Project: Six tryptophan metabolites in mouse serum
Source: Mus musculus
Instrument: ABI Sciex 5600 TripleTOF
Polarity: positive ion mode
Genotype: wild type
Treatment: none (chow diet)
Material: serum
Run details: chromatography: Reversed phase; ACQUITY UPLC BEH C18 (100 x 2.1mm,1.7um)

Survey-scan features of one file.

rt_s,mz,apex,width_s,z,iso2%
1111,432.248,8.3e2,31,-,-
1111,574.380,8.3e2,23,-,-
1111,385.163,7.6e2,16,-,-
1111,848.564,7.3e2,16,-,-
1111,83.996,6.6e2,41,-,-
1111,748.574,5.8e2,16,-,-
1111,892.859,5.6e2,16,-,-
1111,893.584,5.2e2,21,-,-
1111,353.154,4.9e2,18,-,-
1111,849.651,4.8e2,16,-,-
1111,213.109,4.4e2,54,-,-
1111,506.359,4.1e2,18,-,-
1114,479.330,1.5e3,18,-,-
1114,423.265,1.1e3,28,-,-
1114,792.699,1.0e3,36,-,-
1114,504.343,8.0e2,31,-,-
1114,801.535,7.3e2,23,-,-
1114,817.839,6.8e2,26,-,-
1114,643.282,6.6e2,54,-,-
1114,441.208,4.5e2,52,-,-
1114,502.378,4.4e2,21,-,-
1114,827.603,3.5e2,16,-,-
1116,826.533,1.1e3,21,-,-
1116,122.095,8.4e2,127,-,-
1116,806.058,8.4e2,23,-,-
1116,124.086,6.5e2,70,-,-
1116,817.047,5.3e2,18,-,-
1116,748.529,4.9e2,21,-,-
1119,431.746,1.3e3,36,-,-
1119,818.054,1.1e3,49,-,-
1119,865.530,9.2e2,26,-,-
1119,408.748,6.0e2,49,-,-
1122,432.746,1.3e3,54,-,-
1122,835.527,1.2e3,39,2,-
1122,764.561,1.0e3,39,-,-
1122,811.028,9.8e2,18,-,-
1122,309.129,7.0e2,28,-,-
1122,319.161,6.9e2,39,-,-
1122,823.536,6.9e2,31,-,-
1122,835.028,6.8e2,34,-,-
1122,430.746,5.4e2,13,-,-
1122,399.343,4.0e2,13,-,-
1124,663.453,1.3e3,34,-,-
1124,839.559,9.6e2,18,-,-
1124,825.536,9.5e2,28,2,-
1124,769.550,5.0e2,21,-,-
1124,673.522,4.9e2,21,-,-
1124,908.494,4.6e2,10,-,-
1127,803.998,1.9e3,47,-,-
1127,856.584,1.8e3,21,-,-
1127,846.544,1.8e3,28,-,-
1127,847.548,1.5e3,18,-,-
1127,818.555,1.4e3,21,-,-
1127,815.539,8.8e2,26,-,-
1127,797.533,8.2e2,23,-,-
1127,791.624,8.0e2,18,-,-
1127,866.593,7.8e2,23,-,-
1127,823.595,6.8e2,13,-,-
1127,430.376,6.0e2,34,-,-
1127,597.895,5.3e2,18,-,-
1129,788.551,2.1e3,26,2,-
1129,609.893,2.1e3,18,2,-
1129,283.262,1.7e3,16,-,-
1129,747.570,1.7e3,21,-,-
1129,198.127,1.4e3,18,-,-
1129,686.439,1.3e3,18,-,-
1129,770.596,1.3e3,39,-,-
1129,600.905,1.3e3,21,1,-
1129,772.589,1.3e3,23,-,-
1129,836.602,1.0e3,31,-,-
1129,413.216,1.0e3,18,-,-
1129,754.543,9.2e2,36,-,-
1129,816.821,9.2e2,10,-,-
1129,716.562,8.6e2,16,-,-
1129,896.550,8.5e2,34,-,-
1129,374.326,8.4e2,16,-,-
1129,857.575,8.0e2,23,-,-
1129,599.402,7.6e2,16,-,-
1129,802.043,7.5e2,39,-,-
1129,391.284,7.3e2,65,-,-
1129,441.250,6.8e2,13,-,-
1129,836.666,6.1e2,34,-,-
1132,788.039,1.8e3,10,2,-
1132,610.893,1.8e3,13,2,-
1132,601.409,1.7e3,16,2,-
1132,755.547,1.4e3,13,-,-
1132,247.241,1.2e3,16,-,-
1132,780.055,1.1e3,13,-,-
1132,730.586,1.1e3,21,-,-
1132,362.790,9.4e2,10,-,-
1132,811.523,9.4e2,28,2,-
1132,778.046,7.7e2,18,-,-
1132,577.407,7.1e2,18,-,-
1132,840.594,6.8e2,21,-,-
1132,338.340,6.7e2,39,-,-
1134,793.554,1.5e3,41,-,-
1134,429.369,1.4e3,36,-,-
1134,765.532,1.4e3,18,-,-
1134,841.562,1.3e3,18,-,-
1134,756.149,1.1e3,21,-,-
1134,822.534,9.7e2,39,-,-
1134,753.523,9.2e2,28,-,-
1134,585.891,9.0e2,21,-,-
1134,819.055,8.4e2,16,-,-
1134,724.529,8.2e2,21,-,-
1134,751.546,8.1e2,28,-,-
1134,798.575,7.4e2,36,-,-
1134,825.032,6.6e2,49,-,-
1134,385.340,6.4e2,39,-,-
1134,774.533,4.1e2,23,-,-
1137,840.280,1.8e3,31,-,-
1137,733.551,1.7e3,41,-,-
1137,764.520,1.3e3,16,-,-
1137,848.542,1.1e3,18,-,-
1137,792.705,1.0e3,34,-,-
1137,913.846,1.0e3,13,-,-
1137,826.589,9.6e2,52,-,-
1137,809.645,7.0e2,21,-,-
1137,840.641,3.8e2,21,-,-
1140,815.807,1.6e3,80,-,-
1140,867.639,1.2e3,18,-,-
1140,814.541,1.1e3,16,-,-
1140,408.304,9.2e2,13,-,-
1140,796.525,8.7e2,18,-,-
1140,825.547,7.2e2,21,-,-
1140,845.523,6.2e2,16,-,-
1140,228.195,3.7e2,18,-,-
1142,773.581,1.5e3,21,-,-
1142,805.050,1.4e3,16,-,-
1142,824.565,1.1e3,21,-,-
1142,816.565,1.1e3,23,-,-
1142,752.516,1.0e3,28,-,-
1142,754.527,9.0e2,21,-,-
1142,603.291,8.6e2,47,-,-
1142,411.766,7.9e2,18,2,-
1142,812.544,7.4e2,23,-,-
1142,423.770,6.8e2,28,-,-
1142,844.530,6.7e2,13,-,-
1142,501.374,5.6e2,10,-,-
1142,366.373,4.0e2,21,-,-
1145,398.761,1.6e3,21,2,-
1145,729.591,1.5e3,18,-,-
1145,829.052,1.3e3,21,-,-
1145,835.662,1.2e3,21,-,-
1145,407.747,7.9e2,52,-,-
1145,708.518,7.0e2,26,-,-
1145,410.762,4.8e2,21,-,-
1145,771.569,4.7e2,18,-,-
1145,799.560,4.3e2,18,-,-
1145,834.528,3.9e2,13,-,-
1147,408.248,7.0e2,18,-,-
1147,414.770,5.9e2,18,-,-
1147,309.130,5.1e2,16,-,-
1147,385.166,4.9e2,13,-,-
1150,928.471,8.3e2,60,-,-
1150,788.676,6.1e2,16,-,-
1150,557.285,5.1e2,13,-,-
1150,289.251,3.9e2,21,-,-
1150,126.959,3.8e2,28,-,-
1153,880.475,8.8e2,18,1,-
1153,729.583,7.4e2,8,-,-
1155,539.279,3.1e2,16,-,-
1155,480.275,2.5e2,16,-,-
1158,378.183,5.0e2,16,-,-
1158,60.044,3.4e2,73,-,-
1158,360.173,1.9e2,23,-,-
1158,144.981,1.0e2,26,-,-
1160,499.283,1.8e2,8,-,-
1160,158.002,9.6e1,18,-,-
1163,215.888,8.1e1,16,-,-
1166,61.039,2.5e2,23,-,-
1166,80.049,6.0e1,10,-,-
1168,312.805,1.7e2,21,-,-
1171,353.833,1.8e2,13,-,-
1171,243.883,1.6e2,28,-,-
1171,331.884,1.6e2,28,-,-
1171,290.857,1.5e2,26,-,-
1171,313.812,1.3e2,10,-,-
1171,184.884,8.2e1,16,-,-
1171,214.890,7.4e1,18,-,-
1171,171.098,7.3e1,16,-,-
1171,196.886,6.6e1,10,-,-
1173,370.833,5.3e2,16,1,-
1173,212.880,3.8e2,18,-,-
1173,253.906,3.7e2,16,-,-
1173,360.807,2.1e2,13,-,-
1173,239.089,1.7e2,21,-,-
1173,352.169,1.3e2,28,-,-
1173,125.963,1.3e2,21,-,-
1173,393.295,1.2e2,10,-,-
1173,329.806,1.2e2,16,-,-
1173,174.954,7.3e1,10,-,-
1176,479.707,3.5e2,10,-,-
1176,283.824,2.6e2,18,-,-
1176,368.839,1.3e2,18,-,-
1176,119.085,8.4e1,18,-,-
1176,465.711,8.4e1,13,-,-
1176,137.986,7.8e1,18,-,-
1176,145.954,6.5e1,18,-,-
1176,194.116,6.5e1,16,-,-
1179,134.081,6.6e1,18,-,-
1181,436.786,1.4e2,18,-,-
1181,451.713,7.9e1,10,-,-
1181,116.926,6.8e1,18,-,-
1181,105.952,5.3e1,28,-,-
1184,413.266,2.3e2,16,-,-
1184,457.759,1.7e2,16,-,-
1184,260.887,1.4e2,18,-,-
1184,235.870,1.1e2,16,-,-
1184,134.295,6.5e1,18,-,-
1186,285.821,9.1e1,18,-,-
1186,219.897,6.3e1,16,-,-
1189,208.418,1.0e2,18,-,-
